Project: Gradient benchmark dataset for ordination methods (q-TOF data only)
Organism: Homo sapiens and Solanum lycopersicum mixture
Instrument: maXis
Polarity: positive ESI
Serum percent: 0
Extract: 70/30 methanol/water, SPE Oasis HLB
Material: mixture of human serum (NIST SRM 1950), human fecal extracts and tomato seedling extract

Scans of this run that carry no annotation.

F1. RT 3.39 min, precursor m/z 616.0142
89.062 63
133.086 100
144.077 50
166.092 28
177.112 98
188.101 49
210.115 28
221.138 46
232.130 16
283.180 19
287.150 21
614.010 44
614.344 57
616.010 96

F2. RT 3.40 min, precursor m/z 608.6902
89.059 26
131.071 14
133.085 100
134.088 11
144.076 20
177.113 77
221.140 10
232.127 10
283.177 12
295.097 16
375.207 14
393.209 12
481.264 11
569.320 10

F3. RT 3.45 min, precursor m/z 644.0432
133.086 84
144.080 29
166.089 18
177.054 18
177.112 100
188.106 39
210.120 25
221.138 34
232.137 17
287.151 17
307.096 19
325.109 17
602.021 59
603.029 19

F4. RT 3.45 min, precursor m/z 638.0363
89.057 12
133.087 89
166.088 15
175.098 15
177.112 100
188.106 14
221.140 20
283.172 15
331.167 12
351.077 10
375.203 18
518.010 12
523.268 13
602.021 50

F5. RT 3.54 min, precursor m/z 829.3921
146.061 5
222.123 4
250.156 100
251.160 23
282.111 6
293.131 14
310.193 12
338.200 10
339.181 5
351.213 7
356.197 13
474.205 6
723.333 6
829.392 19

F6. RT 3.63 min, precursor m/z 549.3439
180.104 8
201.161 5
299.173 7
300.182 9
301.190 90
302.199 11
303.187 6
424.257 100
425.263 28
426.274 59
427.277 20
428.287 4
494.007 7
549.343 71

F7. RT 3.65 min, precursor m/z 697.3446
147.121 8
185.132 6
211.130 10
253.040 7
294.091 8
339.225 7
463.139 6
469.197 30
470.208 17
574.378 6
602.040 6
622.036 11
641.647 7
697.338 100

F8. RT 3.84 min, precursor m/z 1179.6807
187.148 40
201.162 27
391.300 64
409.309 36
419.297 28
435.292 25
437.306 100
438.306 48
451.287 29
453.301 48
455.316 99
456.321 32
471.314 31
481.296 65

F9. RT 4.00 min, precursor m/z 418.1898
130.065 40
244.096 100
245.101 13
271.122 5
274.109 4
289.129 52
290.133 14

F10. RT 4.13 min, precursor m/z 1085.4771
141.059 6
183.149 7
242.148 8
270.122 7
283.196 7
288.120 8
320.125 7
339.197 8
488.679 7
551.448 6
567.265 6
622.018 6
648.227 6
1085.471 100

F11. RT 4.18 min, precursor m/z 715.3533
147.050 6
149.062 7
177.053 7
187.144 9
207.064 7
259.086 6
273.057 7
293.117 9
319.159 6
363.073 7
365.103 11
409.212 7
553.312 9
715.351 100

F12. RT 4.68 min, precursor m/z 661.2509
341.194 6
559.222 26
560.226 10
561.214 6
587.213 11
618.229 4
619.239 100
620.240 40
621.245 23
643.253 5
661.249 22

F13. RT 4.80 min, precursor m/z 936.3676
147.045 16
282.092 15
297.111 21
298.117 38
324.105 16
341.132 14
473.159 16
499.143 40
500.148 17
636.223 100
637.225 38
638.233 17
773.310 34
774.326 24

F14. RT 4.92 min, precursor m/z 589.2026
201.006 12
240.971 9
242.987 11
246.963 8
264.970 16
282.981 47
289.150 39
300.990 57
307.165 30
363.183 14
375.028 12
464.134 11
558.013 17
589.200 100

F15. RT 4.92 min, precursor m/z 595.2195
124.079 7
130.111 7
137.060 6
180.100 13
200.184 7
257.193 8
259.104 8
270.985 18
286.137 7
295.162 6
335.197 6
409.217 8
593.265 7
595.216 100

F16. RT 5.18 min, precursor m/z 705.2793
231.071 4
255.208 4
451.199 4
469.206 4
475.219 4
615.232 6
615.279 4
616.215 5
646.255 6
647.264 4
674.279 5
675.259 5
690.255 8
705.276 100

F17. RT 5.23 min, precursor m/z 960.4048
643.255 4
675.265 100
676.268 65
677.269 26
678.249 5

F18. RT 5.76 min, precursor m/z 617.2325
182.998 6
246.957 4
264.969 16
282.980 30
300.989 34
301.995 4
317.179 27
335.191 13
357.016 5
375.026 9
391.215 7
540.010 5
557.208 4
617.230 100

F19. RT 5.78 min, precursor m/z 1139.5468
135.117 4
190.998 5
243.213 5
261.221 15
335.259 14
500.224 5
561.272 100
562.279 28
563.277 10

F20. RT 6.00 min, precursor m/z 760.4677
111.084 2
197.134 2
215.140 2
242.083 2
261.056 2
292.193 11
293.193 6
335.219 3
481.242 3
485.160 2
509.086 3
513.934 2
622.015 3
760.464 100

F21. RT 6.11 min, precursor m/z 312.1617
112.077 8
115.057 6
131.049 8
138.092 9
141.071 79
142.073 10
164.109 6
169.066 100
170.069 10
197.059 28
198.062 7
199.076 21
227.070 47
228.076 8

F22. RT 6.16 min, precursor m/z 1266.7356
115.039 13
126.129 10
138.060 7
147.115 5
233.190 8
255.218 11
273.231 5
345.075 5
398.345 7
416.350 17
810.586 6
951.920 5
1134.716 7
1266.736 100

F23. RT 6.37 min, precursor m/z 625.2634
477.989 7
540.006 15
541.010 4
558.017 6
622.028 100
623.031 33
625.260 5

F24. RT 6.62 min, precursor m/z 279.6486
104.108 37
112.989 15
118.919 15
131.003 20
136.927 24
149.011 21
154.942 18
162.943 16
172.953 21
184.074 100
190.960 23
198.969 18
210.968 20
216.977 53

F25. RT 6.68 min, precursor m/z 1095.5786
191.002 6
239.237 30
240.240 5
313.273 11
539.288 100
540.292 25
541.289 7

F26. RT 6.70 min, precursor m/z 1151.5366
595.246 100
596.248 26
597.247 10
613.255 14
614.262 4

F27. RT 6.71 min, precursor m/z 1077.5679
127.038 4
184.074 6
191.001 8
209.013 4
239.238 37
313.275 25
314.278 5
520.341 8
521.350 5
539.289 100
540.292 30
541.293 10
595.247 4

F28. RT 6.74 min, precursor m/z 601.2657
109.029 4
145.100 3
155.011 10
173.020 4
261.040 4
265.254 5
268.957 4
270.987 7
339.289 68
340.294 24
341.300 4
558.010 5
599.242 6
601.264 100

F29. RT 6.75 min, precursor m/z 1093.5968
191.001 8
209.012 4
239.237 35
240.240 4
313.273 15
537.303 88
538.307 23
539.287 100
540.290 20
541.289 4

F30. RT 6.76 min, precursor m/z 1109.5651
239.239 19
313.274 36
314.274 4
331.280 13
339.292 4
539.287 9
595.247 100
596.253 29
597.247 10
613.264 13
614.252 6
1109.560 16

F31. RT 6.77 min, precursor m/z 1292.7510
114.093 8
133.102 8
155.075 12
168.140 8
253.194 17
261.227 16
313.274 8
378.313 16
396.291 10
396.329 32
414.340 25
595.247 8
836.609 10
1292.740 100

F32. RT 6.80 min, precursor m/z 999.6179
187.149 46
189.165 35
201.165 70
203.180 31
235.134 84
391.299 35
409.310 28
419.292 33
435.288 46
437.306 100
438.308 27
453.303 35
455.313 31
481.296 54

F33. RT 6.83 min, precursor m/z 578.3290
187.151 4
230.994 8
249.004 11
353.268 100
354.269 12
395.281 6

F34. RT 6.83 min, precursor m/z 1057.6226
184.072 8
187.147 7
313.262 4
335.265 4
501.344 5
541.297 4
595.233 6
601.276 6
613.258 5
614.198 4
622.038 5
845.467 4
998.232 4
1057.618 100

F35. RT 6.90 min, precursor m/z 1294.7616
145.047 2
255.211 8
261.221 4
273.221 3
369.239 2
387.254 3
398.344 8
405.267 3
416.352 21
417.356 4
423.275 5
838.616 7
839.622 4
1294.756 100

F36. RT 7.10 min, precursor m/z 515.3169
86.102 6
104.106 29
105.114 6
137.045 17
146.980 20
163.019 6
211.009 6
237.115 6
313.217 7
313.273 29
459.190 9
459.250 100
478.333 9
513.307 17

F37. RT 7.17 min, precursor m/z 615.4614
301.214 24
317.184 6
319.223 100
320.227 20
335.190 11
353.205 4

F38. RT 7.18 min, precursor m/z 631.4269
317.179 16
318.186 5
335.189 100
336.194 23
353.201 47
354.207 6
358.214 5

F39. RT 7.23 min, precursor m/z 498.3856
104.107 13
124.997 7
184.074 69
185.078 10
236.150 100
237.151 11
337.269 4
496.329 6
498.381 20

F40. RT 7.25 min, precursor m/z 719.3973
133.100 2
251.132 3
252.136 2
285.099 3
307.220 2
393.262 3
469.204 10
469.272 2
470.213 2
471.223 2
491.262 22
492.269 5
717.390 2
719.397 100

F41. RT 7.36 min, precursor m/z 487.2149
123.044 9
150.946 21
168.957 23
186.966 31
190.963 18
204.979 100
228.976 15
242.995 32
319.189 27
337.205 39
338.204 18
419.185 15
469.204 15
473.195 22

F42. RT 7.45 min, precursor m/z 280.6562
104.107 43
125.000 27
131.002 14
136.933 26
154.942 13
162.946 20
163.015 10
172.955 27
180.957 16
184.073 100
190.964 34
198.969 19
216.981 61
228.980 19

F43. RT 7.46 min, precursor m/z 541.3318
104.107 49
144.079 23
146.981 18
184.074 8
216.980 4
339.220 5
339.290 26
379.314 7
475.214 6
485.264 100
486.264 5
504.350 9

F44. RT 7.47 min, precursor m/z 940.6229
104.107 37
184.073 22
485.263 55
486.263 14
522.355 46
523.354 8
544.256 5
544.336 100
545.341 27
546.344 4

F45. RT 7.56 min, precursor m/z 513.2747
98.982 10
135.119 9
149.130 6
155.011 9
173.025 6
184.073 31
198.973 14
247.060 7
273.089 8
339.291 100
340.292 29
341.298 10
367.180 15
421.209 9

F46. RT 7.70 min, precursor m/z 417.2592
137.064 22
247.084 25
315.227 22
317.239 24
333.175 22
337.207 26
349.169 29
351.189 29
357.237 37
359.254 27
367.163 37
369.200 24
415.244 48
417.261 100

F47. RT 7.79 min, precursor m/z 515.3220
136.038 5
144.081 13
159.116 3
202.169 3
203.047 6
236.091 4
323.275 4
341.282 3
355.310 5
494.317 3
495.329 3
512.331 8
513.354 3
515.320 100

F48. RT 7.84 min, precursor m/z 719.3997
243.085 3
249.111 5
259.207 4
335.254 3
441.173 17
442.173 4
467.188 4
469.203 3
491.264 13
492.268 4
519.296 8
520.299 4
717.382 38
719.396 100

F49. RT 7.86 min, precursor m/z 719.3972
249.112 12
441.171 8
467.189 7
469.205 4
491.262 27
492.269 6
717.384 100
719.397 74

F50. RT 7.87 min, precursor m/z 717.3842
109.103 5
171.112 3
219.211 3
249.113 16
258.136 3
361.237 5
422.290 3
441.170 3
467.190 9
469.203 3
474.402 3
491.262 32
492.258 9
717.380 100

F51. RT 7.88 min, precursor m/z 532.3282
128.108 6
135.109 5
166.047 6
174.062 6
178.052 6
188.070 6
216.137 6
242.121 12
246.074 8
256.168 6
354.244 39
355.245 13
372.254 100
373.257 22

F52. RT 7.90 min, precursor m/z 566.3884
165.091 100
166.096 13
179.108 4
191.108 5
205.126 8
427.355 11
428.366 7

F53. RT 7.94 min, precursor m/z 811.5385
417.261 100
418.268 24
419.283 4
809.443 14

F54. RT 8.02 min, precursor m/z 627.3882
301.141 100
302.142 20
349.236 49
350.239 9
542.004 9
622.021 6
623.034 8
624.035 71
625.041 11

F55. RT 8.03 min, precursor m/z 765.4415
173.135 3
297.137 3
297.170 6
301.155 3
311.257 5
370.245 4
437.201 7
491.258 11
492.263 7
515.247 7
663.374 3
745.409 4
763.418 5
765.441 100

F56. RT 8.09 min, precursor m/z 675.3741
145.107 6
185.047 7
207.103 7
227.137 5
243.081 6
265.048 5
308.235 7
425.178 10
426.180 6
491.261 28
492.263 8
493.281 5
500.252 5
675.369 100

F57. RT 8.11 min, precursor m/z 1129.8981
195.138 4
323.273 5
341.284 16
359.294 100
360.298 23

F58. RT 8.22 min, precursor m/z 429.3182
115.037 21
161.135 11
171.114 9
189.127 8
191.106 10
225.158 11
253.197 18
267.174 8
285.184 9
289.220 15
337.270 9
393.277 10
411.289 13
429.319 100

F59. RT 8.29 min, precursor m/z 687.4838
319.224 33
320.229 6
331.226 5
353.167 4
391.246 100
392.250 21
393.251 5

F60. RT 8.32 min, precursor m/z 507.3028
186.968 9
189.042 7
228.952 8
246.068 8
247.086 7
292.090 9
330.243 37
331.247 8
348.254 100
349.259 20
350.259 8
359.185 9
378.195 7
507.298 12

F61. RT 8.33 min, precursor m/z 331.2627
91.056 17
103.055 5
117.072 12
119.086 100
120.093 6
149.135 4
212.236 18

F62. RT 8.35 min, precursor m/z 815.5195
131.088 4
185.166 4
261.220 4
291.112 4
391.250 7
406.331 4
447.243 3
472.229 3
491.263 4
519.289 5
551.185 4
622.067 4
813.444 3
815.513 100

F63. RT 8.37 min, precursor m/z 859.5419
139.075 2
146.104 2
267.124 2
305.956 2
342.855 3
388.257 2
396.050 2
418.286 2
509.270 3
565.230 2
569.098 2
643.357 2
827.445 2
859.541 100

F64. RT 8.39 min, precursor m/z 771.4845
187.075 3
263.106 3
359.199 3
391.248 6
392.248 5
394.252 3
397.269 6
398.277 3
401.231 2
403.360 3
405.244 3
605.390 3
624.414 4
771.487 100

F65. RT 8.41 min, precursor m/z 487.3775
119.106 7
164.037 12
179.057 8
218.044 6
232.062 46
250.071 100
251.077 11
413.241 9
431.249 7
449.259 25
450.276 6
456.161 6
468.258 6
487.371 59

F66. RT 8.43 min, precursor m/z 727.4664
175.101 2
193.125 2
211.130 7
230.087 2
268.157 2
285.169 6
335.259 9
337.237 2
359.222 4
391.251 2
403.163 2
545.381 5
546.379 3
727.460 100

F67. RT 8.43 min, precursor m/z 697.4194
135.119 3
163.114 3
239.157 3
285.258 3
357.239 3
359.199 3
361.271 8
363.218 2
363.247 3
431.242 4
445.210 2
449.248 3
514.151 3
697.415 100

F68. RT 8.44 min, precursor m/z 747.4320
121.101 2
251.124 2
285.105 2
335.262 3
357.278 4
411.247 2
469.206 12
470.209 2
471.220 2
497.320 2
498.330 2
519.291 23
520.292 7
747.427 100

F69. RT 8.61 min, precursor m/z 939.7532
339.221 15
357.231 47
358.235 9
375.242 12
639.486 100
640.490 38
641.492 8

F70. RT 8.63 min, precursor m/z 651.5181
323.256 12
351.250 100
352.254 20

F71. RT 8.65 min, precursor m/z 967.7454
339.221 22
340.224 4
357.232 71
358.234 15
375.240 18
639.485 34
640.489 12
667.483 100
668.483 45
669.490 9

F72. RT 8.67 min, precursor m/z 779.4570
201.130 4
267.158 4
283.150 6
314.274 4
337.264 6
351.251 5
375.248 3
381.175 4
419.276 8
501.232 8
519.297 19
520.295 13
663.367 7
779.456 100

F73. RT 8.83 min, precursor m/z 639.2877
465.236 21
480.254 16
503.231 16
521.253 7
547.236 8
563.264 7
565.247 100
566.245 48
567.258 10
580.276 29
581.275 9
607.254 31
608.259 12
639.282 55

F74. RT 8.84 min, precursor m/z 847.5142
147.118 2
236.137 2
313.276 6
351.209 3
455.320 2
461.271 3
519.293 5
520.296 4
569.301 7
570.297 3
663.362 2
668.498 3
845.486 5
847.516 100

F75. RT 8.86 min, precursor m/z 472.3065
132.044 4
135.031 4
153.044 7
160.038 13
178.050 57
196.060 100
197.062 10
238.076 4
316.302 5
372.255 12
373.260 4
472.306 16

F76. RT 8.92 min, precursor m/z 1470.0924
120.080 22
133.060 23
254.112 24
263.102 19
267.146 14
272.124 17
280.129 100
281.130 23
295.144 20
341.152 14
365.152 13
427.199 26
455.189 18
659.288 13

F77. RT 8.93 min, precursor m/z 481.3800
144.081 100
145.084 12
165.093 5
174.093 12
186.092 4
203.118 17
350.299 5

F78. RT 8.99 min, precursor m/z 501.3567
257.012 2
311.149 1
315.204 3
316.201 1
333.212 8
334.213 3
336.262 2
349.167 2
351.963 1
359.263 1
367.181 2
385.187 2
499.342 3
501.354 100

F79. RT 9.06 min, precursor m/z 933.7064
337.206 7
355.216 34
356.219 7
373.228 12
635.454 100
636.458 36
637.460 8

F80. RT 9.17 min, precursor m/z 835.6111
125.019 4
313.270 5
321.266 5
373.236 49
374.243 8
397.229 4
483.343 5
484.282 5
484.354 78
485.360 100
486.362 28
487.374 6
833.497 16

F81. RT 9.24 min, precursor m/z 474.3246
132.044 7
134.059 8
153.043 7
160.040 20
178.051 71
179.055 9
196.060 100
197.064 12

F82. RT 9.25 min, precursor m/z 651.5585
98.970 5
105.069 5
145.105 5
161.092 5
229.146 13
335.263 5
337.272 100
338.273 15
345.239 5
355.185 6
593.287 12
633.397 7
637.307 6
638.286 5

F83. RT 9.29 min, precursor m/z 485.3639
180.049 3
186.065 2
189.112 2
209.081 3
277.053 3
311.270 2
316.282 4
321.275 50
322.282 12
338.138 2
365.147 3
377.323 2
483.356 3
485.360 100

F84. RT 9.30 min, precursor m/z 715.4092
203.054 5
283.087 6
307.228 6
327.048 6
359.220 6
375.315 5
377.263 16
378.270 9
465.222 12
469.276 5
491.165 5
491.267 21
656.268 6
715.403 100

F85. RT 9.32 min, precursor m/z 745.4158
105.069 6
159.118 7
161.133 7
305.127 7
307.225 7
308.244 6
343.905 7
357.275 10
406.263 7
413.199 8
467.187 16
485.810 7
519.298 16
745.409 100

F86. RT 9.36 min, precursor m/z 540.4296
102.090 13
123.116 16
256.262 8
283.217 5
283.264 41
284.268 12
299.119 6
300.286 5
313.285 5
340.318 100
341.323 28
342.334 7
366.328 7
540.429 24

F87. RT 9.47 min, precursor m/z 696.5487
189.122 18
198.127 22
358.263 70
358.765 30
359.265 9
361.271 100
362.275 9
377.236 8

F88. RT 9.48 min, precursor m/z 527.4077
95.086 5
98.976 20
116.987 9
189.123 100
190.124 4
198.128 63
199.127 4
321.280 9
335.226 6
358.265 55
358.767 20
359.265 8
377.236 46
378.240 9

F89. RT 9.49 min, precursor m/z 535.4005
95.084 17
98.977 28
109.101 27
131.001 17
189.121 100
191.020 23
198.128 60
263.241 19
321.278 31
358.263 48
358.766 27
377.236 61
393.206 42
395.208 19

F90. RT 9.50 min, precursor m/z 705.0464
189.122 32
198.128 35
321.279 14
358.263 100
358.766 41
359.268 13
361.268 13
362.276 16
363.279 12
366.259 9
367.281 22
377.237 19
393.209 15
395.207 16

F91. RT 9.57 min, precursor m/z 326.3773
148.121 6
162.968 5
165.088 5
177.170 5
186.221 35
187.226 7
189.860 6
198.026 5
221.894 5
235.893 6
241.124 5
259.166 5
277.203 6
326.374 100
